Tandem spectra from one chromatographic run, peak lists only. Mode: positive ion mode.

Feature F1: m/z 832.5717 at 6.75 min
#mz,abundance
299.259,88
300.262,19
437.193,100
438.198,17
438.257,3
439.198,6
440.202,3
440.277,75
441.281,21
442.289,3

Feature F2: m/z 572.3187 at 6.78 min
#mz,abundance
140.071,21
158.083,39
176.091,18
299.259,73
300.262,12
518.290,60
519.290,13
536.302,16
569.273,20
572.321,100

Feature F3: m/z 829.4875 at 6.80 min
#mz,abundance
299.259,52
300.263,5
437.193,100
437.266,3
438.196,31
438.261,3
439.205,8
440.276,43
441.278,9
442.296,3

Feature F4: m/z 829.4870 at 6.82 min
#mz,abundance
112.085,2
299.260,19
300.262,5
437.135,3
437.194,100
438.196,22
439.194,2
440.275,12
782.198,2
826.517,2

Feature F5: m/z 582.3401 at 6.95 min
#mz,abundance
95.085,6
128.050,8
146.061,41
174.056,22
192.066,100
193.072,8
299.263,6
355.262,34
546.324,5
561.305,8

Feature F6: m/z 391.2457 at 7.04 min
#mz,abundance
95.085,5
121.098,5
133.064,5
167.070,6
187.155,4
193.087,6
197.136,8
284.120,5
389.237,6
391.246,100

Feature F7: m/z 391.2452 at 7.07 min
#mz,abundance
110.074,3
132.074,3
177.007,4
177.081,4
203.125,4
226.112,4
238.963,3
360.170,3
389.238,4
391.244,100

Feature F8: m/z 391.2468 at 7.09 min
#mz,abundance
131.054,4
187.150,4
239.107,5
325.256,4
339.137,4
347.213,6
347.707,6
384.249,4
389.232,5
391.246,100

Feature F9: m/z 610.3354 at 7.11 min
#mz,abundance
158.082,17
176.093,19
337.279,58
338.275,13
479.290,8
538.292,9
556.299,26
574.306,15
592.302,10
610.335,100

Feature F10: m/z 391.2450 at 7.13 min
#mz,abundance
109.103,6
158.995,12
167.084,9
171.002,6
338.192,6
342.896,6
346.249,6
389.189,6
389.257,7
391.243,100

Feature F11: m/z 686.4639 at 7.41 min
#mz,abundance
271.208,5
272.214,9
301.217,74
302.220,14
318.220,9
329.174,8
335.222,20
352.247,29
353.248,5
357.204,100

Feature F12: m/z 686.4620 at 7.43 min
#mz,abundance
271.208,6
272.213,12
301.217,77
302.219,12
318.213,5
329.175,9
335.218,20
336.223,6
352.248,32
357.204,100

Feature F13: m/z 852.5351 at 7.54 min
#mz,abundance
104.108,5
407.187,5
459.248,24
460.256,7
461.263,3
518.322,100
519.328,29
520.331,3
808.006,5
850.047,3

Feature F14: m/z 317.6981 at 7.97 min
#mz,abundance
122.103,30
147.065,34
191.150,32
216.129,33
250.162,32
293.161,30
306.191,73
306.688,60
315.199,100
315.694,62

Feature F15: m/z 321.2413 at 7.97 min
#mz,abundance
133.101,28
238.196,21
240.205,17
275.109,15
276.175,18
281.248,24
301.172,18
307.192,16
319.222,38
321.240,100

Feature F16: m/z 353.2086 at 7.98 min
#mz,abundance
93.051,7
181.070,7
191.115,7
199.186,7
283.142,7
290.063,7
307.675,7
335.170,11
351.250,16
353.208,100

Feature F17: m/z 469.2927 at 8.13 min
#mz,abundance
98.985,27
155.011,100
173.021,31
221.226,7
229.049,48
230.053,11
395.261,11
425.339,10
426.345,7
469.287,65

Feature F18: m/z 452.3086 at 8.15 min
#mz,abundance
115.036,20
124.081,21
162.022,60
163.154,27
180.030,32
280.304,52
281.306,22
298.308,28
435.333,26
452.315,100

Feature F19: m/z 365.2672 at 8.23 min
#mz,abundance
95.087,4
123.044,10
125.942,4
163.076,10
315.160,4
345.277,5
346.198,3
363.250,20
363.295,14
365.265,100

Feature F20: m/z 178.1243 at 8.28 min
#mz,abundance
97.075,8
119.048,13
135.103,15
138.136,10
149.128,10
162.104,10
178.127,100

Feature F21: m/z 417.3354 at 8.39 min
#mz,abundance
95.086,16
177.104,12
189.172,10
233.166,10
279.179,15
293.127,12
399.339,11
415.230,16
415.324,18
417.333,100

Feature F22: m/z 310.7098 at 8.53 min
#mz,abundance
119.087,11
231.161,20
240.163,48
292.263,36
297.198,11
299.201,100
299.703,64
300.204,12
308.204,19
308.713,11

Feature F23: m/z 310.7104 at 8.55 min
#mz,abundance
97.993,18
135.115,16
231.158,35
240.165,55
249.171,18
292.272,18
299.199,100
299.704,70
308.208,24
308.708,18

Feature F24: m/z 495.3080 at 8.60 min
#mz,abundance
98.984,14
155.011,100
173.022,63
229.050,58
245.039,10
323.291,9
421.271,14
493.291,17
493.321,18
495.304,76

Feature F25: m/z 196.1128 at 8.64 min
#mz,abundance
100.982,14
112.028,10
117.068,11
118.998,10
131.002,37
149.013,15
167.019,9
179.145,9
193.100,16
196.114,100

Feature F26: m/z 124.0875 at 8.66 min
#mz,abundance
123.042,8
123.093,14
124.040,58
124.085,100

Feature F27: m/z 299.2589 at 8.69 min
#mz,abundance
83.085,9
111.118,7
123.080,11
123.116,12
141.128,19
253.253,15
263.237,14
281.249,14
297.239,8
299.262,100

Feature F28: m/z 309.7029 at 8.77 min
#mz,abundance
149.135,18
239.156,26
248.159,48
286.685,21
295.692,24
298.194,100
298.693,68
299.201,57
307.203,19
307.697,25

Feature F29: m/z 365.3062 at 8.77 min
#mz,abundance
123.045,100
151.076,13
223.093,27
239.094,26
295.158,16
299.201,14
347.297,50
348.302,12
363.253,23
363.279,39

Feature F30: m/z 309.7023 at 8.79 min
#mz,abundance
135.116,34
230.152,35
239.156,97
248.162,38
257.165,26
286.688,31
295.689,32
298.192,100
298.696,54
299.198,48

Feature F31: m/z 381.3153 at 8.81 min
#mz,abundance
123.118,16
135.120,19
187.149,16
205.163,20
331.266,19
344.228,16
355.219,24
379.244,17
379.279,27
381.311,100

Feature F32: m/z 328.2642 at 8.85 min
#mz,abundance
95.087,4
105.071,4
131.086,10
145.104,4
159.117,5
186.223,4
298.191,5
311.239,8
326.379,100
328.263,20

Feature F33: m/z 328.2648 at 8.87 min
#mz,abundance
93.072,5
131.084,5
171.117,5
173.138,7
186.224,7
187.151,5
239.158,6
298.192,9
326.379,100
328.264,13

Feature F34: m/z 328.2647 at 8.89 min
#mz,abundance
93.069,6
173.132,10
175.146,5
186.224,5
298.195,14
307.199,6
307.698,8
311.237,7
326.378,100
328.269,14

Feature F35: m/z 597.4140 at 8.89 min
#mz,abundance
99.041,17
123.043,5
173.132,4
272.135,4
317.214,4
403.357,9
576.389,6
595.315,4
595.355,6
597.413,100

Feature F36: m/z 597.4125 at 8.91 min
#mz,abundance
99.041,32
142.950,8
315.152,8
370.191,9
403.342,7
438.227,8
496.219,12
594.384,7
595.433,12
597.411,100

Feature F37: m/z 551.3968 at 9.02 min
#mz,abundance
131.005,6
197.122,8
206.126,11
319.196,8
337.207,20
374.259,100
374.760,46
375.264,15
375.770,6
551.392,6

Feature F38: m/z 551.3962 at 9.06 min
#mz,abundance
149.013,6
197.123,6
206.126,12
243.144,9
319.197,5
337.204,16
374.260,100
374.762,36
375.266,7
551.401,7

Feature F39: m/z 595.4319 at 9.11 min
#mz,abundance
193.068,13
197.124,27
206.125,21
374.260,78
374.764,18
418.294,62
418.793,67
419.297,20
517.329,18
595.428,100

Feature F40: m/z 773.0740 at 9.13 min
#mz,abundance
337.202,24
374.258,61
374.761,27
418.293,93
418.795,33
551.396,37
551.894,14
595.430,100
595.932,83
596.442,26

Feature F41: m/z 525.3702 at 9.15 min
#mz,abundance
197.122,11
206.130,8
243.149,6
319.199,11
337.204,22
348.235,11
374.258,100
374.757,34
375.263,6
523.330,8

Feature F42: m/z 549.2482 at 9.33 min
#mz,abundance
184.072,9
419.185,5
419.222,4
420.232,7
433.207,6
434.206,4
447.211,5
493.263,6
521.257,15
549.251,100

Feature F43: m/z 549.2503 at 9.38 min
#mz,abundance
147.115,6
184.074,8
420.228,11
449.269,6
461.198,6
521.250,18
523.255,6
546.360,6
547.336,6
549.249,100

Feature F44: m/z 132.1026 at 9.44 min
#mz,abundance
86.098,100
87.087,9
113.963,6
121.968,6
132.104,75

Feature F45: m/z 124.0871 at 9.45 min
#mz,abundance
123.054,6
123.094,4
124.036,43
124.088,100

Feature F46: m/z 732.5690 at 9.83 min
#mz,abundance
339.222,3
376.276,17
376.782,4
377.275,4
379.282,100
380.284,14
381.287,2
554.420,12
554.923,6
555.427,3

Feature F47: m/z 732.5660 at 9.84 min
#mz,abundance
339.221,3
376.273,18
376.778,7
377.274,3
379.208,2
379.282,100
380.286,14
554.421,9
554.924,7
555.423,2

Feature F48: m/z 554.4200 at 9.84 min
#mz,abundance
184.074,7
223.048,12
244.152,18
313.282,7
339.218,16
376.276,100
376.744,8
376.782,32
377.274,9
551.280,8

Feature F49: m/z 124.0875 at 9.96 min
#mz,abundance
84.958,14
124.087,100

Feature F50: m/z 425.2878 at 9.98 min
#mz,abundance
163.152,1
175.147,1
177.168,2
183.042,1
193.160,1
201.163,2
207.178,1
215.179,1
409.344,5
425.287,100

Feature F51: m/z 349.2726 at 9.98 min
#mz,abundance
99.080,9
172.990,8
181.159,11
265.074,11
277.970,12
301.144,9
327.268,8
341.250,10
347.251,93
349.270,100

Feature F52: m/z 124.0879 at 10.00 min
#mz,abundance
84.960,6
124.087,100

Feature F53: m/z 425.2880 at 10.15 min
#mz,abundance
109.105,4
111.117,4
119.086,4
147.116,4
165.091,4
175.119,4
189.166,5
203.177,6
215.182,5
425.288,100

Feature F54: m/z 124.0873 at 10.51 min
#mz,abundance
98.093,14
124.088,100

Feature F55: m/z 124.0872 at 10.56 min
#mz,abundance
84.962,5
116.971,5
124.089,100

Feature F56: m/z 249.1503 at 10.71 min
#mz,abundance
95.089,19
124.090,12
126.032,11
131.996,14
157.977,10
158.982,12
161.984,11
190.002,100
205.837,11
226.140,11

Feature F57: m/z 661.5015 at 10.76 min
#mz,abundance
337.236,41
338.236,11
347.257,13
348.258,7
357.211,3
455.693,3
551.338,3
659.403,8
659.492,9
661.498,100

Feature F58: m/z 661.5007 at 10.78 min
#mz,abundance
337.235,74
338.241,10
347.254,14
348.257,4
357.209,2
658.415,3
658.483,3
659.433,3
659.491,6
661.499,100

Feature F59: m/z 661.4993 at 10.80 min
#mz,abundance
337.234,52
338.240,10
347.256,9
495.269,2
551.333,2
658.463,4
659.364,2
659.433,6
659.485,5
661.502,100

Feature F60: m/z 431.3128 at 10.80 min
#mz,abundance
123.080,19
133.105,15
149.098,14
152.078,15
189.103,17
303.235,14
391.205,17
429.324,39
429.381,30
431.317,100

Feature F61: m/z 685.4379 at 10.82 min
#mz,abundance
279.236,7
375.239,6
666.471,5
682.468,5
682.651,7
683.194,6
683.335,5
683.515,6
683.849,5
685.432,100

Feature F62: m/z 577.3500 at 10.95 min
#mz,abundance
151.117,4
163.077,5
258.117,5
268.254,5
556.410,6
574.405,5
574.427,6
575.396,5
575.541,5
577.348,100

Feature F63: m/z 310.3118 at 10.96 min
#mz,abundance
86.060,4
109.103,3
193.055,3
199.168,4
201.046,4
256.266,3
263.953,4
286.206,4
293.207,4
310.315,100

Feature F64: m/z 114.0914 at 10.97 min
#mz,abundance
108.014,27
114.091,100

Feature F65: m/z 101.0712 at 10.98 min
#mz,abundance
89.003,18
101.072,100

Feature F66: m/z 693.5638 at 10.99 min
#mz,abundance
184.077,11
243.181,6
253.202,5
312.309,5
630.376,5
690.458,8
691.483,6
691.524,12
691.723,5
693.568,100

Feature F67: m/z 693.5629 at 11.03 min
#mz,abundance
133.092,7
353.266,7
355.258,6
356.267,7
653.517,6
690.505,9
691.376,6
691.445,9
691.524,19
693.565,100

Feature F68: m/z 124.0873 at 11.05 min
#mz,abundance
83.059,8
124.087,100

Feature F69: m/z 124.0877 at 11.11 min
#mz,abundance
104.945,2
124.087,100

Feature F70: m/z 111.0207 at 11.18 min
#mz,abundance
78.998,48
88.005,100
97.010,64
101.009,38
106.016,90
109.018,36

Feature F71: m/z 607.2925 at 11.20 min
#mz,abundance
184.071,17
431.192,10
446.206,13
460.219,12
461.241,10
505.226,11
519.247,13
547.268,16
605.373,9
607.293,100

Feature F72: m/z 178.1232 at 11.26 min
#mz,abundance
91.057,8
116.972,13
119.048,36
120.052,9
161.130,14
175.099,5
178.125,100

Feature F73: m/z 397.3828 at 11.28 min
#mz,abundance
95.085,23
123.119,24
125.133,20
149.130,27
151.148,31
176.972,22
189.171,21
203.182,20
395.360,20
397.384,100

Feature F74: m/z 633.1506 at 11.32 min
#mz,abundance
223.068,2
224.076,2
225.043,2
355.065,3
356.070,3
372.100,2
373.092,4
630.424,2
631.425,3
633.150,100

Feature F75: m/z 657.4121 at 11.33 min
#mz,abundance
137.131,9
329.173,10
357.208,67
358.211,12
375.212,10
654.533,9
655.399,21
655.448,49
655.499,10
657.413,100

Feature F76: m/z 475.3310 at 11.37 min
#mz,abundance
228.140,9
243.160,13
258.188,100
259.190,9
321.180,7
339.193,9
391.239,5
459.273,5
473.238,6
473.296,19

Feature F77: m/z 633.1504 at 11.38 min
#mz,abundance
283.026,2
299.064,2
355.069,2
357.066,2
372.099,3
373.106,3
630.509,2
631.410,2
631.455,3
633.149,100

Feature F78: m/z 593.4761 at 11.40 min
#mz,abundance
315.198,4
316.217,3
321.240,15
355.066,4
461.806,3
590.423,5
590.465,4
591.251,5
591.425,11
593.478,100

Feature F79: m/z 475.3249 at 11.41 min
#mz,abundance
96.090,10
228.142,20
244.164,10
258.185,46
259.189,12
327.206,10
472.386,14
473.296,24
473.498,12
475.318,100

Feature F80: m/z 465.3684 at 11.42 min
#mz,abundance
176.153,7
242.288,4
377.167,5
402.216,4
418.335,5
446.367,4
463.290,4
463.327,10
463.358,11
465.372,100

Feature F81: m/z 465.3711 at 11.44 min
#mz,abundance
176.127,4
250.752,4
277.807,3
333.345,4
345.164,5
382.253,4
421.826,3
463.205,5
463.355,31
465.370,100

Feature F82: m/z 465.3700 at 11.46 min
#mz,abundance
126.918,6
171.126,5
198.133,4
244.180,6
343.202,4
410.368,4
462.305,5
463.312,10
463.348,20
465.370,100

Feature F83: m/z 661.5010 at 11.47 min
#mz,abundance
237.157,3
279.231,4
426.156,3
439.202,5
496.267,4
535.367,3
658.418,4
658.476,8
659.493,13
661.504,100

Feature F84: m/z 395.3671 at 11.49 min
#mz,abundance
109.107,6
119.085,8
121.102,11
123.117,8
159.118,9
245.233,6
271.199,7
289.299,9
393.286,7
395.371,100

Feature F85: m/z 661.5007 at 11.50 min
#mz,abundance
117.963,5
149.132,5
222.070,6
281.245,4
439.214,6
658.418,9
659.422,8
659.484,20
659.605,5
661.503,100

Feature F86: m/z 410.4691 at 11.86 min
#mz,abundance
80.948,6
95.084,6
119.085,6
186.902,5
217.135,6
229.220,7
341.232,7
343.943,5
388.242,5
410.474,100

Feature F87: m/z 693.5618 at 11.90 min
#mz,abundance
142.941,10
550.525,28
551.479,9
552.533,51
553.543,10
690.435,8
691.471,15
691.529,9
691.569,13
693.564,100

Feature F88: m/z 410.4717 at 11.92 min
#mz,abundance
111.082,5
150.074,6
170.109,7
184.069,5
214.252,7
215.977,5
253.196,5
396.738,8
408.189,5
410.472,100

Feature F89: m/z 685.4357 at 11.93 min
#mz,abundance
117.091,6
129.101,4
312.181,5
342.220,7
401.322,4
485.213,5
671.229,5
683.401,5
683.481,18
685.438,100

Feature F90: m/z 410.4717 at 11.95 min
#mz,abundance
109.101,9
183.036,8
184.985,7
223.015,8
273.149,7
288.230,9
368.823,7
388.251,7
388.474,7
410.474,100

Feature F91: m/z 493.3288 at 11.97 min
#mz,abundance
197.092,7
311.065,9
327.221,7
331.164,9
357.196,10
427.322,10
437.113,7
456.391,9
465.306,22
493.329,100

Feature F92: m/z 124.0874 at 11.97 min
#mz,abundance
123.092,21
123.963,2
124.038,17
124.087,100

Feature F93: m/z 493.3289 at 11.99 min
#mz,abundance
133.101,9
357.207,47
368.227,10
427.314,12
453.271,17
472.319,11
491.312,13
491.374,13
491.406,12
493.332,100

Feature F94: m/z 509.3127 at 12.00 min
#mz,abundance
141.174,8
176.115,7
189.162,6
203.058,9
359.851,8
380.193,6
396.814,6
469.362,7
507.332,9
509.315,100

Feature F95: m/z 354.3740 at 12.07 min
#mz,abundance
123.108,8
151.141,7
161.130,6
184.071,8
230.141,6
285.309,7
292.806,8
314.325,7
332.928,8
354.375,100

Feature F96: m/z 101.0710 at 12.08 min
#mz,abundance
89.000,6
101.071,100

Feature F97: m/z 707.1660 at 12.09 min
#mz,abundance
184.077,5
355.726,3
357.070,4
371.099,3
703.509,3
704.491,3
705.442,3
705.498,5
705.531,6
707.171,100

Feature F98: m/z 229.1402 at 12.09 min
#mz,abundance
95.059,6
129.973,5
137.966,8
141.984,7
148.091,8
182.896,7
184.888,5
188.103,14
190.097,9
229.143,100

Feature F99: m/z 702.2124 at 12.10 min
#mz,abundance
223.064,100
285.010,55
299.058,39
355.069,83
356.069,25
359.031,38
371.101,52
372.101,53
429.093,57
445.116,52

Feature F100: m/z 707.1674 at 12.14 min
#mz,abundance
357.068,3
371.100,3
373.094,4
446.116,2
447.118,3
541.539,3
704.452,2
704.573,2
705.523,4
707.169,100

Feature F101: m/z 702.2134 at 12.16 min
#mz,abundance
223.064,89
267.001,35
285.008,56
299.064,35
355.070,100
371.100,44
429.092,38
430.084,50
446.116,44
699.475,65

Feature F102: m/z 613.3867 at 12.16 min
#mz,abundance
165.073,4
176.080,4
398.846,4
399.281,5
403.839,4
558.491,4
571.367,4
610.143,4
611.430,6
613.387,100

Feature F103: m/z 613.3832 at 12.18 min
#mz,abundance
319.231,4
325.142,4
346.346,4
423.365,4
425.402,4
596.452,4
611.346,8
611.413,15
611.537,5
613.389,100

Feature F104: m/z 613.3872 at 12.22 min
#mz,abundance
91.059,14
278.925,20
350.139,21
356.328,16
398.274,26
486.367,14
611.311,20
611.412,34
611.465,18
613.387,100

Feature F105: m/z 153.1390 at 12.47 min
#mz,abundance
109.073,6
110.073,11
113.945,8
114.945,8
126.065,7
153.142,100

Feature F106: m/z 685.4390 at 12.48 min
#mz,abundance
296.189,7
314.279,8
681.541,15
682.476,9
682.524,16
682.558,15
683.454,10
683.520,16
683.576,6
685.435,100

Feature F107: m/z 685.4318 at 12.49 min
#mz,abundance
101.070,6
163.900,5
379.279,6
477.284,5
682.423,11
682.549,7
683.491,13
683.519,14
683.562,10
685.435,100

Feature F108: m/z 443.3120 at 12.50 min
#mz,abundance
104.992,26
123.121,4
189.175,4
191.187,5
247.108,6
383.295,11
440.339,7
441.325,12
441.366,9
443.312,100

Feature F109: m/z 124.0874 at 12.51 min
#mz,abundance
123.049,2
123.090,21
124.038,2
124.087,100

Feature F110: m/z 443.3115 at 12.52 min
#mz,abundance
104.994,18
235.135,2
307.296,2
383.295,7
386.360,3
390.202,2
422.433,3
441.307,6
441.335,7
443.310,100

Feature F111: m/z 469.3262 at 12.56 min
#mz,abundance
104.990,5
155.009,6
175.981,4
224.978,4
284.809,5
302.988,4
466.498,9
466.534,49
467.545,17
469.325,100

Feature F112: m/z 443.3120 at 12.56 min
#mz,abundance
95.084,9
104.990,13
139.080,9
223.178,13
277.723,12
315.232,9
333.284,12
384.302,8
441.326,18
443.311,100

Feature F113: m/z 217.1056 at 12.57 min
#mz,abundance
130.983,21
133.919,12
134.083,12
148.943,9
162.098,17
174.090,6
217.105,100

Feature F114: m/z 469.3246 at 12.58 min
#mz,abundance
104.992,21
184.888,8
240.275,9
334.749,8
409.305,12
466.489,7
466.534,100
467.391,8
467.539,25
469.325,79

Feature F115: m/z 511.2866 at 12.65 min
#mz,abundance
142.939,100
144.939,12
160.950,13
231.140,8
258.102,9
469.329,8
470.333,9
477.775,9
508.568,9
509.590,11

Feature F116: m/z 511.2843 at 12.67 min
#mz,abundance
83.084,11
142.939,100
144.941,9
160.950,22
173.094,9
299.233,9
340.025,9
466.926,10
508.578,18
511.278,43

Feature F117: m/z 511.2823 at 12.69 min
#mz,abundance
142.938,100
151.073,5
282.284,5
342.748,5
351.249,5
399.414,5
429.187,5
447.337,6
493.485,5
509.389,5

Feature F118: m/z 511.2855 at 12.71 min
#mz,abundance
95.087,7
131.085,9
142.939,100
143.039,8
144.933,23
154.977,6
508.258,8
508.581,14
509.261,6
511.291,25

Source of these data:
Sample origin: Mus musculus
Instrument: maXis
Strain: FVB
Health: FVB, CD8ko
Antibiotics: none
Extract: ethanol-water (9:1)
Genotype: Cd8a knockout
Treatment: normal chow diet
Method: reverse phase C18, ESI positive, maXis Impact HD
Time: 2-4 months
Material: feces
Title: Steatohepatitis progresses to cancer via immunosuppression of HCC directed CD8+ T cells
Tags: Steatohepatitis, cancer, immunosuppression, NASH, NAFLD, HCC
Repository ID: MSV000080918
